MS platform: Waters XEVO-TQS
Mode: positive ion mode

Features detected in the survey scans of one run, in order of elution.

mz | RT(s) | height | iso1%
112.872 | 164 | 2.6e6 | -
183.060 | 164 | 2.6e6 | -
133.045 | 164 | 2.5e6 | -
131.124 | 164 | 2.5e6 | -
145.341 | 164 | 2.5e6 | -
139.065 | 164 | 2.2e6 | -
156.740 | 164 | 2.0e6 | -
88.215 | 165 | 3.0e6 | -
69.707 | 165 | 2.6e6 | -
199.390 | 165 | 2.5e6 | -
112.936 | 165 | 2.3e6 | -
185.174 | 165 | 2.2e6 | -
143.996 | 166 | 2.9e6 | -
96.861 | 166 | 2.6e6 | -
129.907 | 166 | 2.6e6 | -
87.575 | 166 | 2.6e6 | -
131.252 | 166 | 2.3e6 | -
114.217 | 166 | 1.8e6 | -
145.021 | 167 | 3.5e6 | -
218.985 | 167 | 3.3e6 | -
143.740 | 167 | 2.8e6 | -
156.868 | 167 | 2.8e6 | -
140.666 | 167 | 2.7e6 | -
113.064 | 167 | 2.5e6 | -
156.804 | 167 | 2.4e6 | -
139.129 | 167 | 2.1e6 | -
134.070 | 167 | 2.0e6 | -
87.511 | 167 | 2.0e6 | -
132.021 | 168 | 3.4e6 | -
165.834 | 168 | 3.3e6 | -
183.252 | 168 | 2.7e6 | -
218.857 | 168 | 2.4e6 | -
102.113 | 168 | 2.2e6 | -
99.935 | 168 | 2.1e6 | -
198.814 | 169 | 3.4e6 | -
118.956 | 169 | 2.7e6 | -
176.528 | 169 | 2.7e6 | -
198.622 | 169 | 2.5e6 | -
160.006 | 169 | 2.3e6 | -
131.764 | 170 | 2.9e6 | -
175.184 | 170 | 2.1e6 | -
111.399 | 171 | 4.8e6 | -
116.202 | 171 | 4.4e6 | -
141.114 | 171 | 2.8e6 | -
74.382 | 171 | 2.8e6 | -
113.192 | 171 | 2.7e6 | -
157.060 | 171 | 2.2e6 | -
103.970 | 171 | 2.2e6 | -
106.276 | 171 | 2.0e6 | -
129.715 | 171 | 2.0e6 | -
184.469 | 171 | 1.9e6 | -
124.336 | 172 | 2.3e6 | -
132.725 | 172 | 2.0e6 | -
99.871 | 172 | 2.0e6 | -
279.434 | 173 | 3.5e6 | -
112.744 | 173 | 2.7e6 | -
167.051 | 173 | 2.5e6 | -
149.376 | 173 | 2.0e6 | -
142.523 | 174 | 3.2e6 | -
119.020 | 174 | 2.1e6 | -
133.173 | 174 | 2.1e6 | -
174.991 | 174 | 2.0e6 | -
130.740 | 174 | 2.0e6 | -
173.839 | 174 | 2.0e6 | -
56.129 | 175 | 3.0e6 | -
130.868 | 175 | 2.6e6 | -
99.807 | 175 | 2.2e6 | -
106.148 | 175 | 2.1e6 | -
96.989 | 175 | 1.8e6 | -
155.716 | 176 | 2.2e6 | -
112.808 | 176 | 2.1e6 | -
139.257 | 176 | 2.0e6 | -
98.270 | 177 | 4.4e6 | -
110.567 | 177 | 4.1e6 | -
99.359 | 177 | 3.3e6 | -
219.113 | 177 | 2.9e6 | -
143.676 | 177 | 2.6e6 | -
160.070 | 177 | 2.5e6 | -
131.060 | 177 | 2.3e6 | -
129.971 | 177 | 2.2e6 | -
132.213 | 178 | 3.9e6 | -
143.356 | 178 | 2.9e6 | -
85.269 | 178 | 2.8e6 | -
99.999 | 178 | 2.6e6 | -
113.192 | 178 | 2.6e6 | -
138.937 | 178 | 2.5e6 | -
155.908 | 178 | 2.3e6 | -
157.125 | 178 | 2.3e6 | -
161.671 | 178 | 2.2e6 | -
121.582 | 179 | 4.2e6 | -
199.454 | 179 | 2.9e6 | -
157.253 | 179 | 2.3e6 | -
161.799 | 179 | 2.2e6 | -
116.330 | 179 | 2.2e6 | -
134.198 | 179 | 2.1e6 | -
55.616 | 179 | 2.1e6 | -
74.766 | 180 | 2.6e6 | -
183.060 | 180 | 2.2e6 | -
144.573 | 180 | 1.9e6 | -
507.825 | 181 | 3.1e6 | -
155.972 | 182 | 2.8e6 | -
132.341 | 182 | 2.7e6 | -
218.665 | 182 | 2.6e6 | -
133.942 | 182 | 2.4e6 | -
166.090 | 182 | 2.3e6 | -
160.519 | 183 | 3.4e6 | -
140.538 | 183 | 3.0e6 | -
144.957 | 183 | 2.8e6 | -
143.548 | 183 | 2.5e6 | -
141.114 | 183 | 2.4e6 | -
138.809 | 183 | 2.3e6 | -
139.065 | 183 | 2.1e6 | -
144.252 | 183 | 2.0e6 | -
116.266 | 184 | 3.4e6 | -
127.666 | 184 | 3.3e6 | -
128.370 | 184 | 2.8e6 | -
507.697 | 184 | 2.8e6 | -
113.000 | 184 | 2.4e6 | -
149.120 | 185 | 4.8e6 | -
127.858 | 185 | 3.7e6 | -
143.996 | 185 | 3.3e6 | -
150.464 | 185 | 2.8e6 | -
99.935 | 185 | 2.8e6 | -
55.745 | 185 | 2.6e6 | -
142.459 | 185 | 2.4e6 | -
171.149 | 185 | 2.3e6 | -
176.528 | 185 | 2.2e6 | -
106.148 | 185 | 2.1e6 | -
96.669 | 185 | 1.8e6 | -
131.700 | 186 | 3.4e6 | -
199.326 | 186 | 3.1e6 | -
74.894 | 186 | 3.1e6 | -
84.821 | 186 | 2.9e6 | -
218.793 | 186 | 2.8e6 | -
156.868 | 186 | 2.8e6 | -
142.587 | 186 | 2.7e6 | -
200.415 | 186 | 2.5e6 | -
106.212 | 186 | 2.1e6 | -
113.256 | 186 | 2.1e6 | -
165.962 | 186 | 1.9e6 | -
88.023 | 187 | 3.6e6 | -
130.868 | 187 | 3.4e6 | -
157.125 | 187 | 2.1e6 | -
87.575 | 187 | 2.1e6 | -
218.921 | 188 | 3.5e6 | -
199.262 | 188 | 3.3e6 | -
145.341 | 188 | 3.1e6 | -
88.279 | 188 | 3.0e6 | -
115.690 | 188 | 2.9e6 | -
131.764 | 188 | 2.7e6 | -
128.883 | 188 | 1.9e6 | -
159.942 | 188 | 1.9e6 | -
118.444 | 189 | 2.8e6 | -
144.893 | 189 | 2.7e6 | -
97.053 | 189 | 2.6e6 | -
100.192 | 189 | 1.9e6 | -
115.626 | 190 | 3.3e6 | -
88.151 | 190 | 3.2e6 | -
143.676 | 190 | 2.0e6 | -
114.921 | 190 | 1.9e6 | -
131.893 | 191 | 3.3e6 | -
87.831 | 191 | 3.2e6 | -
144.060 | 191 | 3.0e6 | -
56.257 | 191 | 2.7e6 | -
149.376 | 191 | 2.6e6 | -
134.070 | 191 | 2.4e6 | -
171.085 | 191 | 2.3e6 | -
143.740 | 192 | 2.5e6 | -
112.872 | 192 | 2.3e6 | -
97.694 | 193 | 3.3e6 | -
141.050 | 193 | 3.0e6 | -
184.917 | 193 | 3.0e6 | -
156.932 | 193 | 2.7e6 | -
132.277 | 193 | 2.1e6 | -
129.971 | 193 | 2.1e6 | -
144.637 | 193 | 2.0e6 | -
99.807 | 193 | 1.9e6 | -
156.036 | 193 | 1.8e6 | -
144.765 | 194 | 4.2e6 | -
140.986 | 194 | 3.1e6 | -
84.629 | 194 | 2.6e6 | -
157.060 | 194 | 2.5e6 | -
97.246 | 194 | 2.5e6 | -
105.763 | 194 | 1.8e6 | -
156.996 | 196 | 3.1e6 | -
219.113 | 196 | 3.1e6 | -
144.188 | 196 | 3.0e6 | -
507.761 | 196 | 2.9e6 | -
128.306 | 196 | 2.6e6 | -
198.686 | 197 | 3.4e6 | -
161.992 | 197 | 1.9e6 | -
113.064 | 198 | 2.8e6 | -
156.100 | 198 | 2.4e6 | -
102.049 | 198 | 1.9e6 | -
130.804 | 199 | 3.4e6 | -
106.020 | 199 | 2.7e6 | -
85.333 | 199 | 2.5e6 | -
161.927 | 199 | 2.4e6 | -
116.266 | 199 | 2.3e6 | -
116.394 | 199 | 2.2e6 | -
133.878 | 199 | 2.2e6 | -
100.064 | 199 | 2.2e6 | -
175.184 | 199 | 2.1e6 | -
160.134 | 199 | 2.1e6 | -
85.013 | 200 | 3.5e6 | -
87.703 | 200 | 3.2e6 | -
99.871 | 200 | 2.6e6 | -
161.479 | 200 | 2.2e6 | -
88.087 | 201 | 3.5e6 | -
99.679 | 201 | 2.8e6 | -
97.118 | 201 | 2.7e6 | -
508.209 | 201 | 2.2e6 | -
128.434 | 201 | 1.9e6 | -
142.395 | 202 | 3.8e6 | -
143.548 | 202 | 3.0e6 | -
140.666 | 202 | 3.0e6 | -
149.312 | 202 | 2.9e6 | -
143.996 | 202 | 2.7e6 | -
97.502 | 202 | 2.3e6 | -
105.956 | 202 | 2.3e6 | -
121.070 | 202 | 2.2e6 | -
75.086 | 202 | 2.1e6 | -
97.566 | 202 | 2.1e6 | -
87.511 | 202 | 2.0e6 | -
74.830 | 202 | 1.9e6 | -
131.124 | 203 | 3.8e6 | -
113.128 | 203 | 2.6e6 | -
157.253 | 203 | 2.6e6 | -
139.321 | 203 | 2.4e6 | -
130.868 | 203 | 2.3e6 | -
155.908 | 203 | 2.2e6 | -
98.398 | 204 | 3.5e6 | -
142.523 | 204 | 3.0e6 | -
55.745 | 204 | 2.9e6 | -
123.503 | 204 | 2.4e6 | -
148.479 | 204 | 2.0e6 | -
69.771 | 204 | 1.9e6 | -
130.996 | 205 | 3.0e6 | -
113.000 | 205 | 2.8e6 | -
73.485 | 205 | 2.4e6 | -
121.134 | 205 | 2.3e6 | -
159.430 | 205 | 2.2e6 | -
144.316 | 205 | 2.0e6 | -
129.907 | 205 | 2.0e6 | -
139.065 | 206 | 2.9e6 | -
145.341 | 206 | 2.8e6 | -
119.148 | 206 | 2.0e6 | -
131.252 | 207 | 3.0e6 | -
74.702 | 207 | 2.6e6 | -
116.394 | 207 | 2.6e6 | -
131.700 | 207 | 2.6e6 | -
85.269 | 207 | 2.3e6 | -
138.681 | 207 | 2.1e6 | -
171.149 | 207 | 1.9e6 | -
143.420 | 208 | 2.4e6 | -
132.981 | 208 | 1.9e6 | -
88.215 | 209 | 3.8e6 | -
139.257 | 209 | 3.2e6 | -
132.341 | 209 | 2.6e6 | -
56.257 | 209 | 2.6e6 | -
133.942 | 209 | 2.5e6 | -
219.241 | 209 | 2.3e6 | -
106.084 | 209 | 2.1e6 | -
176.528 | 210 | 4.3e6 | -
218.857 | 210 | 4.2e6 | -
145.149 | 210 | 3.2e6 | -
130.676 | 210 | 3.0e6 | -
85.205 | 210 | 2.8e6 | -
131.957 | 210 | 2.7e6 | -
219.305 | 210 | 2.6e6 | -
87.575 | 210 | 2.3e6 | -
144.765 | 211 | 3.1e6 | -
143.356 | 211 | 2.8e6 | -
87.639 | 211 | 2.8e6 | -
143.676 | 211 | 2.8e6 | -
219.177 | 211 | 2.5e6 | -
116.266 | 211 | 2.1e6 | -
130.548 | 211 | 1.9e6 | -
61.253 | 212 | 3.5e6 | -
157.060 | 212 | 3.1e6 | -
143.740 | 212 | 3.0e6 | -
106.212 | 212 | 2.7e6 | -
143.484 | 212 | 2.3e6 | -
171.213 | 212 | 1.8e6 | -
148.543 | 213 | 4.6e6 | -
199.326 | 213 | 3.0e6 | -
219.049 | 213 | 3.0e6 | -
132.149 | 213 | 2.7e6 | -
133.173 | 213 | 2.4e6 | -
74.894 | 213 | 2.2e6 | -
101.921 | 213 | 2.0e6 | -
140.858 | 214 | 3.7e6 | -
181.459 | 214 | 2.7e6 | -
113.000 | 214 | 2.5e6 | -
174.799 | 214 | 2.2e6 | -
161.543 | 214 | 2.1e6 | -
162.056 | 214 | 2.0e6 | -
98.078 | 215 | 4.4e6 | -
75.022 | 215 | 2.7e6 | -
131.060 | 215 | 2.7e6 | -
139.129 | 215 | 2.5e6 | -
106.148 | 215 | 2.3e6 | -
97.566 | 215 | 2.2e6 | -
60.484 | 215 | 2.0e6 | -
143.804 | 216 | 3.2e6 | -
199.390 | 216 | 2.8e6 | -
130.996 | 216 | 2.6e6 | -
166.602 | 216 | 2.3e6 | -
106.276 | 216 | 1.9e6 | -
160.519 | 217 | 2.9e6 | -
145.277 | 217 | 2.8e6 | -
70.027 | 217 | 2.6e6 | -
130.035 | 217 | 2.6e6 | -
184.981 | 217 | 2.5e6 | -
128.370 | 217 | 2.5e6 | -
139.193 | 217 | 2.3e6 | -
218.793 | 217 | 2.3e6 | -
131.252 | 217 | 2.2e6 | -
156.164 | 218 | 4.1e6 | -
60.548 | 218 | 2.9e6 | -
138.681 | 218 | 2.6e6 | -
133.686 | 218 | 2.3e6 | -
113.128 | 218 | 2.2e6 | -
129.971 | 218 | 2.2e6 | -
144.316 | 218 | 1.7e6 | -
61.188 | 219 | 4.1e6 | -
182.996 | 219 | 3.6e6 | -
84.629 | 219 | 2.5e6 | -
145.213 | 219 | 2.4e6 | -
61.060 | 220 | 4.3e6 | -
130.932 | 220 | 3.2e6 | -
144.252 | 220 | 3.1e6 | -
177.425 | 220 | 2.8e6 | -
129.651 | 220 | 2.7e6 | -
122.414 | 220 | 2.5e6 | -
130.868 | 220 | 2.3e6 | -
139.001 | 220 | 2.1e6 | -
84.693 | 221 | 2.6e6 | -
61.317 | 221 | 2.3e6 | -
105.891 | 221 | 2.2e6 | -
166.026 | 221 | 2.1e6 | -
142.459 | 221 | 2.0e6 | -
278.602 | 222 | 2.9e6 | -
144.637 | 222 | 2.8e6 | -
182.868 | 222 | 2.8e6 | -
134.070 | 222 | 2.7e6 | -
104.226 | 222 | 2.6e6 | -
123.567 | 223 | 3.9e6 | -
121.582 | 223 | 3.1e6 | -
140.602 | 223 | 2.6e6 | -
134.134 | 223 | 2.6e6 | -
130.163 | 223 | 2.2e6 | -
156.996 | 223 | 2.2e6 | -
85.205 | 223 | 2.1e6 | -
128.947 | 223 | 1.9e6 | -
60.612 | 224 | 3.7e6 | -
165.962 | 224 | 3.3e6 | -
87.703 | 224 | 3.1e6 | -
134.006 | 224 | 1.9e6 | -
55.937 | 225 | 2.8e6 | -
56.257 | 225 | 2.8e6 | -
124.336 | 225 | 2.7e6 | -
97.182 | 225 | 2.4e6 | -
157.125 | 225 | 2.4e6 | -
55.681 | 225 | 2.3e6 | -
143.484 | 225 | 1.9e6 | -
122.350 | 226 | 3.2e6 | -
130.740 | 226 | 3.1e6 | -
118.444 | 226 | 3.1e6 | -
112.936 | 226 | 3.0e6 | -
198.750 | 226 | 2.9e6 | -
160.006 | 226 | 2.8e6 | -
133.750 | 226 | 2.3e6 | -
61.124 | 227 | 4.2e6 | -
113.192 | 227 | 3.3e6 | -
149.376 | 227 | 2.9e6 | -
134.198 | 227 | 2.8e6 | -
145.341 | 227 | 2.4e6 | -
112.872 | 227 | 2.2e6 | -
128.883 | 227 | 1.7e6 | -
144.701 | 228 | 3.3e6 | -
131.060 | 228 | 2.5e6 | -
97.630 | 228 | 2.2e6 | -
132.149 | 228 | 2.2e6 | -
143.868 | 229 | 4.0e6 | -
84.949 | 229 | 3.3e6 | -
97.118 | 229 | 3.0e6 | -
113.320 | 229 | 2.7e6 | -
88.279 | 229 | 2.6e6 | -
182.804 | 229 | 2.6e6 | -
145.277 | 229 | 2.5e6 | -
156.804 | 229 | 2.4e6 | -
121.070 | 229 | 2.2e6 | -
185.110 | 229 | 2.2e6 | -
156.036 | 229 | 2.1e6 | -
129.715 | 229 | 2.0e6 | -
219.113 | 229 | 2.0e6 | -
156.228 | 229 | 2.0e6 | -
159.942 | 229 | 2.0e6 | -
140.538 | 230 | 2.8e6 | -
